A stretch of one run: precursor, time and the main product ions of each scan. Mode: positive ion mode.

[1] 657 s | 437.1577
320.861 : 100
165.013 : 77
184.887 : 76
287.147 : 47
300.878 : 45
316.935 : 42
425.837 : 41
434.295 : 40
325.815 : 38
242.287 : 36
254.881 : 36
214.254 : 36
435.352 : 34
274.004 : 33
371.164 : 33
341.029 : 32
128.140 : 31
162.997 : 31
265.957 : 30
435.215 : 30
256.947 : 29
415.255 : 29
252.875 : 26

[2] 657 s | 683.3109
613.341 : 100
226.953 : 69
346.253 : 58
158.968 : 53
464.308 : 51
662.379 : 51
323.105 : 47
643.412 : 47
142.064 : 46
325.316 : 46
619.419 : 46
664.045 : 45
681.648 : 45
261.114 : 44
352.839 : 44
439.210 : 43
542.432 : 43
566.873 : 43
680.921 : 43
268.129 : 42
311.320 : 42
326.066 : 42
379.903 : 42
439.160 : 42
547.472 : 42
589.869 : 42
650.930 : 42
385.189 : 41
392.804 : 41
402.842 : 41
583.242 : 41
615.508 : 41
362.923 : 40
544.422 : 40
652.409 : 40
315.177 : 39

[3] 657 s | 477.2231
441.302 : 100
125.095 : 85
257.272 : 85
474.808 : 83
377.386 : 79
443.244 : 75
475.376 : 72
433.433 : 70
339.187 : 69
284.328 : 68
337.170 : 66
413.262 : 66
129.990 : 65
474.347 : 65
124.086 : 63
271.126 : 63
419.296 : 63
118.050 : 62
228.238 : 62
380.423 : 62
135.004 : 61
163.145 : 61
276.278 : 61
371.168 : 61
256.264 : 58
434.285 : 58
474.280 : 58
475.316 : 56
270.975 : 55
295.897 : 54
475.367 : 54
477.230 : 54
217.152 : 51
351.155 : 49
415.259 : 49
475.095 : 49

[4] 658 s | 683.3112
226.950 : 100
613.327 : 96
447.898 : 89
243.934 : 79
207.883 : 72
665.394 : 72
147.062 : 69
159.970 : 67
289.685 : 67
455.312 : 64
212.009 : 63
362.940 : 61
161.115 : 60
484.966 : 60
171.135 : 59
392.906 : 59
580.927 : 59
681.429 : 59
402.836 : 57
543.939 : 57
162.936 : 56
597.305 : 56
680.490 : 56
681.372 : 56
158.963 : 55
358.084 : 55
119.066 : 53
391.203 : 53
437.239 : 53
520.765 : 53
530.823 : 53
599.590 : 53
680.422 : 53
430.939 : 52
241.961 : 51
441.280 : 51

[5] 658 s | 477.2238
475.253 : 100
256.261 : 97
474.366 : 86
256.294 : 83
209.035 : 81
121.033 : 79
275.175 : 76
265.970 : 73
361.981 : 73
460.294 : 73
441.289 : 70
270.977 : 67
362.883 : 67
416.261 : 67
339.953 : 64
135.011 : 60
228.231 : 60
255.154 : 60
474.496 : 59
475.157 : 59
222.136 : 57
459.281 : 57
184.891 : 54
475.338 : 54
475.373 : 54

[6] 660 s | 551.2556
122.099 : 100
481.263 : 80
551.252 : 74
493.475 : 72
482.264 : 64
199.094 : 61
130.156 : 57
282.335 : 57
133.076 : 54
209.041 : 53
411.989 : 53
534.475 : 53
109.101 : 52
337.094 : 52
492.552 : 52
254.874 : 50
315.103 : 50
369.288 : 49
540.334 : 49
184.887 : 48
267.188 : 48
320.146 : 48
489.584 : 48
503.244 : 47
549.309 : 47
464.513 : 46
548.329 : 46
129.983 : 44
227.952 : 44
481.357 : 42
202.895 : 41
254.277 : 41
259.111 : 40
296.328 : 40
425.213 : 40
518.253 : 40

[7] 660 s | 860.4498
441.298 : 100
438.503 : 46
226.951 : 29
442.300 : 19
252.880 : 16
430.921 : 15
388.858 : 13
444.307 : 11
242.925 : 10
439.512 : 10
265.959 : 9
158.963 : 9
701.378 : 8
796.808 : 8
443.308 : 8
320.868 : 8
426.355 : 8
426.310 : 8
498.921 : 8
709.332 : 8
173.002 : 7
292.974 : 7
427.303 : 7
441.423 : 7
254.154 : 7
457.263 : 7
602.518 : 7
706.875 : 7
422.877 : 7
434.846 : 7
453.119 : 7
555.366 : 7
605.271 : 7
231.088 : 7
362.916 : 7
378.268 : 7

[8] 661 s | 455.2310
175.017 : 100
386.178 : 70
452.265 : 57
201.031 : 51
249.911 : 47
279.820 : 43
182.896 : 41
315.160 : 41
321.237 : 41
184.890 : 39
250.884 : 39
315.198 : 39
226.947 : 38
181.035 : 37
366.368 : 37
271.116 : 36
413.198 : 36
413.340 : 35
423.734 : 35
435.730 : 35
453.236 : 35
453.349 : 35
349.176 : 34
451.448 : 33
388.849 : 26

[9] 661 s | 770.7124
226.951 : 100
498.904 : 30
634.872 : 30
362.931 : 28
158.961 : 26
702.872 : 18
566.891 : 17
430.914 : 17
767.550 : 13
635.881 : 13
766.520 : 12
175.042 : 12
370.728 : 11
631.817 : 11
162.947 : 11
769.139 : 11
348.921 : 11
703.393 : 10
569.317 : 9
379.206 : 9
393.045 : 9
401.956 : 8
455.903 : 8
566.831 : 8
292.909 : 8
176.129 : 8
265.182 : 8
666.690 : 8
743.764 : 8
430.851 : 8
432.923 : 8
489.351 : 8
574.313 : 8
636.888 : 7
768.624 : 7
494.874 : 7

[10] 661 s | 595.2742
226.950 : 100
362.921 : 57
184.109 : 40
351.305 : 40
310.340 : 40
329.165 : 39
393.920 : 39
525.285 : 39
463.323 : 38
447.928 : 38
593.362 : 38
294.940 : 37
256.966 : 36
390.972 : 35
515.290 : 34
519.754 : 34
252.871 : 33
303.137 : 33
347.175 : 33
388.846 : 33
254.281 : 32
174.085 : 31
243.118 : 31
282.315 : 31
566.859 : 31
572.884 : 31
184.893 : 30
591.553 : 30
185.898 : 29
456.842 : 29
158.969 : 29
197.976 : 29
526.295 : 29
593.549 : 29
207.092 : 28
333.112 : 28

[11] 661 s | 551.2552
481.258 : 100
265.966 : 34
465.536 : 25
549.328 : 24
549.508 : 24
123.109 : 22
503.245 : 21
388.838 : 21
171.058 : 20
548.400 : 20
251.117 : 19
549.456 : 18
417.237 : 17
201.124 : 17
464.509 : 17
173.076 : 16
498.893 : 16
124.031 : 16
231.167 : 16
487.108 : 16
491.471 : 16
298.343 : 15
362.935 : 15
111.049 : 15
487.275 : 15
122.099 : 15
210.980 : 15
255.288 : 15
425.223 : 15
517.837 : 15
549.118 : 15
197.973 : 14
199.168 : 14
283.309 : 14
339.242 : 14
546.417 : 14

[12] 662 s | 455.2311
453.213 : 100
371.154 : 85
275.103 : 60
172.210 : 56
452.794 : 56
287.232 : 54
357.193 : 54
359.952 : 54
313.125 : 53
158.975 : 52
252.880 : 52
385.139 : 51
315.312 : 49
320.868 : 47
414.271 : 47
453.288 : 47
250.894 : 46
362.945 : 46
315.160 : 45
321.052 : 45
369.136 : 45
273.126 : 44
388.858 : 44
389.184 : 44
338.880 : 43
167.068 : 40
321.866 : 40
384.230 : 39
453.366 : 39
331.180 : 35
453.487 : 31

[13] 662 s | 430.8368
226.953 : 100
429.321 : 19
158.965 : 18
252.873 : 9
149.026 : 9
73.927 : 9
397.251 : 8
112.111 : 7
225.941 : 7
368.788 : 7
415.255 : 7
179.849 : 6
293.203 : 6
294.940 : 6
249.022 : 5
429.170 : 5
141.159 : 5
224.004 : 5
311.296 : 5
386.973 : 5
412.406 : 5
244.981 : 5
275.169 : 5
362.930 : 5
374.254 : 5
221.133 : 5
227.953 : 5
366.118 : 5
429.237 : 4
428.289 : 3

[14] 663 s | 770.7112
226.953 : 100
498.901 : 56
566.887 : 42
430.914 : 40
158.964 : 38
362.927 : 28
634.880 : 23
768.554 : 21
702.865 : 18
635.894 : 17
400.701 : 15
766.498 : 13
750.532 : 13
452.803 : 12
284.812 : 12
247.203 : 11
159.960 : 11
431.913 : 10
731.598 : 10
768.847 : 10
349.301 : 10
702.059 : 10
165.098 : 9
294.981 : 9
635.558 : 9
442.345 : 9
605.900 : 9
660.759 : 9
161.017 : 9
469.929 : 9
495.742 : 9
563.926 : 9
593.813 : 9
294.941 : 9
360.889 : 9
706.882 : 9

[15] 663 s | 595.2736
226.955 : 100
184.891 : 82
593.403 : 60
362.927 : 59
493.551 : 55
525.294 : 52
593.485 : 48
158.961 : 39
322.812 : 35
459.305 : 35
458.960 : 33
593.283 : 30
142.064 : 29
434.905 : 29
476.950 : 29
158.983 : 29
437.249 : 28
294.943 : 27
273.132 : 25
388.857 : 25
552.655 : 25
513.269 : 24
538.602 : 24
456.322 : 24
448.333 : 23
592.425 : 23
591.941 : 22
188.062 : 22
577.265 : 21
593.364 : 21
420.892 : 21
451.034 : 21
593.545 : 21
173.026 : 20
249.144 : 20
309.294 : 20

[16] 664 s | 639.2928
569.318 : 100
430.904 : 94
283.268 : 91
320.866 : 86
637.412 : 80
158.964 : 69
339.895 : 67
507.482 : 67
122.095 : 64
570.311 : 64
163.041 : 61
158.058 : 59
233.226 : 59
300.961 : 59
328.241 : 59
371.165 : 59
519.228 : 59
631.430 : 59
401.937 : 57
325.212 : 55
279.158 : 54
432.914 : 54
502.875 : 54
226.950 : 52
271.153 : 52
368.245 : 52
383.274 : 52
428.297 : 52
434.012 : 52
147.120 : 51
294.933 : 51
389.180 : 51
504.434 : 51
609.412 : 51
265.962 : 50
269.223 : 50

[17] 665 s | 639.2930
569.302 : 100
606.315 : 94
570.327 : 89
482.865 : 87
310.309 : 82
592.298 : 77
198.951 : 76
228.006 : 74
359.023 : 74
635.361 : 74
401.938 : 73
637.439 : 73
289.936 : 71
569.249 : 69
328.208 : 68
370.011 : 68
362.929 : 66
540.404 : 66
279.260 : 65
284.271 : 65
431.912 : 65
437.139 : 65
578.302 : 65
230.924 : 63
622.688 : 63
228.954 : 61
294.925 : 61
480.550 : 61
580.846 : 61
320.866 : 60
352.798 : 60
358.201 : 60
403.939 : 60
637.393 : 58
596.514 : 56
158.965 : 55

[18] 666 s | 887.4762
455.310 : 100
226.951 : 41
456.313 : 24
466.545 : 17
457.319 : 16
430.919 : 14
823.487 : 13
292.926 : 11
566.899 : 11
538.855 : 11
860.747 : 11
542.423 : 10
885.971 : 10
755.872 : 10
362.929 : 9
242.935 : 9
345.003 : 9
200.952 : 9
357.144 : 9
130.003 : 8
317.226 : 8
449.897 : 8
241.028 : 8
458.268 : 8
633.461 : 8
356.287 : 8
512.853 : 8
438.505 : 8
495.555 : 8
504.916 : 8
769.392 : 8
90.980 : 8
158.966 : 8
292.204 : 8
469.925 : 8
497.795 : 8

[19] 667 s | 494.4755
455.313 : 100
226.951 : 33
456.312 : 24
158.962 : 17
362.929 : 11
295.079 : 11
491.288 : 10
492.302 : 10
154.063 : 10
232.126 : 10
151.071 : 10
242.287 : 10
466.286 : 10
245.101 : 9
229.903 : 9
256.264 : 9
329.204 : 9
156.169 : 8
424.265 : 8
325.161 : 8
215.793 : 8
457.314 : 8
463.279 : 8
190.092 : 8
270.311 : 7
423.204 : 7
464.282 : 7
473.339 : 7
492.414 : 7
260.718 : 7
244.251 : 6
289.123 : 6
492.547 : 6
316.797 : 6
318.787 : 6
464.543 : 6

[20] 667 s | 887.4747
455.309 : 100
456.314 : 41
226.951 : 23
158.966 : 18
430.912 : 11
566.894 : 9
362.928 : 8
442.887 : 7
174.944 : 7
583.874 : 7
823.069 : 7
590.502 : 6
611.520 : 6
636.213 : 6
884.531 : 6
229.131 : 6
189.031 : 6
752.882 : 6
267.983 : 6
388.841 : 6
399.108 : 6
441.298 : 6
821.996 : 6
885.810 : 6
129.985 : 6
166.012 : 6
687.871 : 6
779.810 : 6
815.512 : 5
540.398 : 5
569.923 : 5
669.971 : 5
787.850 : 5
243.127 : 5
495.559 : 5
590.952 : 5

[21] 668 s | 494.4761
455.312 : 100
226.950 : 40
456.315 : 33
492.286 : 20
492.547 : 17
270.315 : 15
452.487 : 15
491.249 : 13
491.290 : 13
455.397 : 11
230.111 : 11
241.194 : 10
243.120 : 9
372.054 : 9
158.962 : 8
296.746 : 8
430.928 : 8
244.304 : 8
251.113 : 8
381.736 : 8
90.118 : 7
325.204 : 7
242.282 : 7
362.953 : 7
273.319 : 7
359.034 : 7
428.251 : 7
228.965 : 7
253.221 : 7
282.311 : 7
383.936 : 7
362.915 : 6

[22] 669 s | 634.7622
226.950 : 100
362.928 : 86
430.913 : 79
158.963 : 33
498.900 : 23
569.309 : 22
566.885 : 18
294.937 : 15
430.963 : 15
632.488 : 12
475.663 : 9
201.076 : 9
470.331 : 9
295.949 : 9
227.166 : 8
499.946 : 8
446.787 : 8
360.865 : 8
364.044 : 8
433.228 : 8
571.317 : 8
156.005 : 8
337.803 : 8
589.801 : 8
100.899 : 8
297.141 : 8
322.912 : 8
498.826 : 8
129.985 : 7
225.011 : 7
499.885 : 7
486.910 : 7
401.940 : 7
432.918 : 7
133.092 : 7
200.955 : 7

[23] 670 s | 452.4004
184.890 : 100
229.236 : 69
415.888 : 68
257.062 : 64
386.150 : 64
384.869 : 63
423.307 : 63
228.229 : 62
402.922 : 62
175.018 : 58
435.489 : 58
256.268 : 54
275.158 : 54
368.955 : 53
273.036 : 47
393.210 : 47
409.258 : 47
414.270 : 45
449.855 : 45
221.141 : 40

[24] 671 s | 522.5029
520.470 : 100
480.511 : 27
520.580 : 25
455.311 : 21
320.859 : 16
270.316 : 14
519.439 : 12
456.314 : 12
481.518 : 11
520.380 : 10
441.300 : 9
388.854 : 9
442.297 : 8
184.898 : 8
97.103 : 8
485.778 : 8
269.183 : 7
456.831 : 7
178.057 : 7
486.291 : 7
520.312 : 7
489.703 : 7
488.339 : 6
228.229 : 6
454.846 : 6
506.335 : 6
177.120 : 6
185.890 : 6
254.278 : 6
516.149 : 6
519.942 : 6
519.847 : 6
456.862 : 6
469.326 : 6
255.854 : 6
482.503 : 6

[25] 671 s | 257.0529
189.086 : 100
255.157 : 82
255.189 : 57

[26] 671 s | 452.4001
318.116 : 100
275.172 : 93
329.179 : 93
102.092 : 91
337.851 : 91
450.193 : 87
149.019 : 82
257.263 : 82
352.160 : 80
369.147 : 80
161.024 : 75
228.234 : 75
256.263 : 75
407.851 : 73
299.124 : 69
366.121 : 69
212.097 : 65
216.929 : 65
269.141 : 65
338.345 : 65
393.211 : 65
436.495 : 65
449.189 : 65
301.203 : 64
413.262 : 64

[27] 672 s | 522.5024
520.467 : 100
480.516 : 48
455.309 : 46
520.582 : 39
320.861 : 22
270.311 : 14
469.912 : 13
519.841 : 13
177.110 : 12
483.355 : 11
158.967 : 11
108.083 : 10
355.202 : 10
481.524 : 10
254.284 : 10
464.505 : 9
487.292 : 9
184.888 : 9
197.226 : 9
221.135 : 9
271.322 : 9
389.843 : 9
419.406 : 9
520.351 : 9
347.176 : 9
456.313 : 8
133.099 : 8
275.105 : 8
165.018 : 8
451.266 : 8
503.306 : 8
129.990 : 8
329.146 : 8
336.367 : 8
457.310 : 8
461.289 : 8

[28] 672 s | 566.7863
226.951 : 100
362.926 : 92
430.911 : 60
158.962 : 39
564.617 : 20
431.907 : 17
294.940 : 16
159.968 : 16
282.320 : 14
563.287 : 14
480.162 : 13
526.924 : 12
362.989 : 11
399.263 : 11
157.983 : 10
305.240 : 10
563.197 : 10
177.123 : 9
227.954 : 9
464.535 : 9
360.880 : 9
383.207 : 9
386.886 : 9
546.942 : 9
522.577 : 8
524.492 : 8
284.301 : 8
510.566 : 8
265.961 : 8
359.868 : 8
391.184 : 8
529.316 : 8
311.257 : 8
374.881 : 8
383.874 : 8
414.999 : 7

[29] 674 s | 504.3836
502.494 : 100
437.236 : 40
184.888 : 25
459.215 : 24
501.349 : 24
502.416 : 23
438.267 : 20
488.440 : 18
339.164 : 18
262.254 : 18
501.865 : 18
502.302 : 18
377.099 : 17
254.874 : 16
333.133 : 16
177.115 : 16
463.291 : 16
270.323 : 15
359.207 : 15
422.222 : 15
300.978 : 15
463.189 : 15
435.272 : 14
281.135 : 14
127.036 : 14
485.356 : 14
473.317 : 13
253.871 : 13
307.832 : 13
414.764 : 13
502.339 : 13
252.873 : 13
399.239 : 13
459.291 : 13

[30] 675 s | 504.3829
502.497 : 100
437.231 : 66
176.020 : 28
502.810 : 28
300.974 : 27
501.290 : 27
362.939 : 26
501.521 : 26
175.013 : 25
358.777 : 25
490.472 : 25
158.977 : 24
299.002 : 24
357.150 : 23
433.749 : 23
222.183 : 22
231.108 : 22
344.174 : 22
262.250 : 21
307.280 : 21
502.275 : 21
338.977 : 21
368.977 : 21
375.196 : 21
488.447 : 21
502.361 : 21
271.151 : 20
265.966 : 20
321.870 : 19
388.862 : 19
184.889 : 18
391.195 : 18
438.236 : 18
185.884 : 18
320.853 : 18

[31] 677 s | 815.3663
226.951 : 100
362.933 : 47
265.963 : 35
441.295 : 33
366.828 : 32
813.501 : 29
553.986 : 25
527.407 : 24
259.127 : 22
544.937 : 22
649.341 : 22
771.600 : 22
151.093 : 22
459.840 : 22
397.284 : 21
812.800 : 21
347.145 : 21
541.823 : 21
255.157 : 20
490.895 : 20
747.827 : 20
811.546 : 20
158.964 : 20
577.487 : 20
811.830 : 20
397.197 : 19
469.225 : 19
541.430 : 19
657.506 : 19
679.907 : 19
199.097 : 19
200.950 : 19
388.845 : 19
269.963 : 18
223.202 : 18
430.927 : 18

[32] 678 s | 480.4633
441.297 : 100
256.264 : 58
477.232 : 27
233.088 : 23
188.107 : 20
433.445 : 16
171.008 : 15
330.356 : 15
450.465 : 15
315.148 : 14
242.280 : 14
342.265 : 14
451.459 : 14
478.484 : 14
155.099 : 13
364.173 : 13
459.308 : 13
257.090 : 13
270.320 : 13
415.429 : 13
442.304 : 13
239.069 : 13
184.887 : 12
280.092 : 12
285.298 : 12
366.154 : 12
295.195 : 12
307.190 : 12
478.297 : 12

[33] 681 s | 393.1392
226.951 : 100
158.963 : 51
169.191 : 46
391.199 : 43
135.104 : 43
353.224 : 43
351.193 : 40
256.963 : 39
122.099 : 37
319.143 : 35
155.144 : 33
133.083 : 32
323.259 : 30
134.136 : 30
186.996 : 30
326.142 : 29
227.199 : 28
191.927 : 27
354.156 : 27
391.307 : 27
377.328 : 26
390.378 : 26
372.227 : 25

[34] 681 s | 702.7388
226.952 : 100
430.914 : 69
362.925 : 31
294.938 : 25
498.903 : 25
271.079 : 21
566.887 : 19
158.965 : 18
700.514 : 12
166.179 : 10
634.885 : 10
536.368 : 10
438.972 : 9
257.099 : 9
431.922 : 9
268.964 : 8
381.297 : 8
699.496 : 8
700.335 : 8
478.280 : 8
700.406 : 8
699.719 : 7
228.954 : 7
425.247 : 7
551.335 : 7
294.178 : 7
353.094 : 7
204.116 : 7
469.325 : 7
527.359 : 7
218.915 : 7
227.952 : 7
456.847 : 7
569.326 : 7
669.958 : 7
699.382 : 7

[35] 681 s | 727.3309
685.432 : 100
592.822 : 62
725.490 : 50
661.418 : 49
362.948 : 48
723.438 : 45
594.928 : 42
672.024 : 42
518.453 : 41
547.282 : 39
723.528 : 39
298.171 : 38
686.439 : 38
311.310 : 38
559.247 : 38
593.826 : 38
707.003 : 38
419.223 : 37
320.866 : 36
570.380 : 35
713.596 : 34
227.964 : 34
313.128 : 34
447.339 : 34
458.294 : 34
184.887 : 33
311.260 : 33
319.915 : 32
459.903 : 32
640.408 : 32
687.424 : 32
108.015 : 31
379.934 : 31
458.801 : 31
210.084 : 30
524.830 : 30

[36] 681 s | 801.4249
226.951 : 100
430.915 : 24
799.485 : 20
362.931 : 19
256.957 : 15
158.963 : 14
136.121 : 13
233.013 : 13
664.041 : 12
151.071 : 12
498.894 : 12
424.988 : 11
594.039 : 11
801.433 : 11
227.958 : 11
624.791 : 11
194.963 : 11
470.120 : 10
594.932 : 10
294.946 : 10
123.102 : 10
354.838 : 10
311.173 : 10
502.161 : 10
753.161 : 10
265.962 : 9
456.842 : 9
592.846 : 9
797.605 : 9
456.315 : 9
594.825 : 9
640.897 : 9
669.457 : 9
799.699 : 9
393.037 : 9
449.273 : 9

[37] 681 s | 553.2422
551.356 : 100
550.631 : 20
551.632 : 20
534.549 : 13
171.068 : 12
185.087 : 11
241.090 : 11
432.933 : 11
209.903 : 10
287.168 : 10
481.262 : 10
522.571 : 10
141.057 : 10
188.102 : 10
352.891 : 10
173.083 : 10
303.154 : 9
106.950 : 9
485.789 : 9
332.176 : 9
226.958 : 9
455.321 : 8
521.280 : 8
158.965 : 8
298.336 : 8
506.559 : 8
520.821 : 8
426.343 : 8
530.288 : 8
296.329 : 7
418.946 : 7
427.276 : 7
122.097 : 7
306.124 : 7
407.200 : 7
550.548 : 7

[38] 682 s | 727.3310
685.431 : 100
592.816 : 50
320.855 : 42
686.427 : 42
498.897 : 41
252.878 : 39
725.505 : 34
158.965 : 32
301.099 : 30
725.440 : 29
122.099 : 28
528.470 : 27
528.831 : 27
378.264 : 26
724.498 : 26
426.923 : 26
526.815 : 25
181.118 : 25
260.125 : 25
291.168 : 25
257.135 : 24
306.176 : 24
669.426 : 24
226.952 : 23
455.308 : 23
538.892 : 23
590.823 : 23
657.372 : 23
687.470 : 23
457.847 : 22
119.086 : 22
388.862 : 22
568.894 : 22
446.878 : 21
661.474 : 21
217.097 : 20

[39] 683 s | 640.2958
226.953 : 100
336.934 : 46
504.499 : 46
158.963 : 41
265.964 : 41
344.150 : 41
637.397 : 41
310.906 : 40
636.948 : 39
638.615 : 39
283.261 : 37
446.148 : 37
638.413 : 36
346.783 : 36
301.127 : 35
437.265 : 35
166.015 : 34
255.227 : 34
279.241 : 34
461.277 : 34
117.092 : 33
300.961 : 33
462.325 : 33
620.649 : 32
638.679 : 32
312.308 : 31
506.953 : 31
569.333 : 31
299.158 : 30
310.320 : 30
371.237 : 30
575.101 : 30
622.480 : 30
245.105 : 29
610.857 : 29
159.963 : 28

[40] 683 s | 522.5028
455.311 : 100
270.313 : 65
184.889 : 40
519.479 : 35
320.867 : 32
519.443 : 32
520.275 : 31
388.847 : 29
520.577 : 29
271.316 : 28
520.477 : 28
453.383 : 27
337.909 : 26
177.112 : 25
520.322 : 25
194.003 : 24
485.821 : 24
211.998 : 23
391.830 : 23
479.011 : 23
519.362 : 23
252.884 : 22
419.805 : 22
243.080 : 21
317.956 : 21
447.784 : 21
508.333 : 21
339.355 : 20
389.266 : 20
269.304 : 20
357.817 : 20
455.758 : 20
502.466 : 20
227.090 : 19
481.516 : 19
268.295 : 18

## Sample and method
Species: Cyanobacteria
Mass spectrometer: maXis
Study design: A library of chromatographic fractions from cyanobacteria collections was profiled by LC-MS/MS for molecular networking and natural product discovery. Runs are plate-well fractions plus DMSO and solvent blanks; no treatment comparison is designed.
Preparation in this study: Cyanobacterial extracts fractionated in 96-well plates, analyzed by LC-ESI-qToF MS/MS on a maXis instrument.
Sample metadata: method: LC-ESI-qToF MS/MS, maXis
Study: Cyanobacteria
Repository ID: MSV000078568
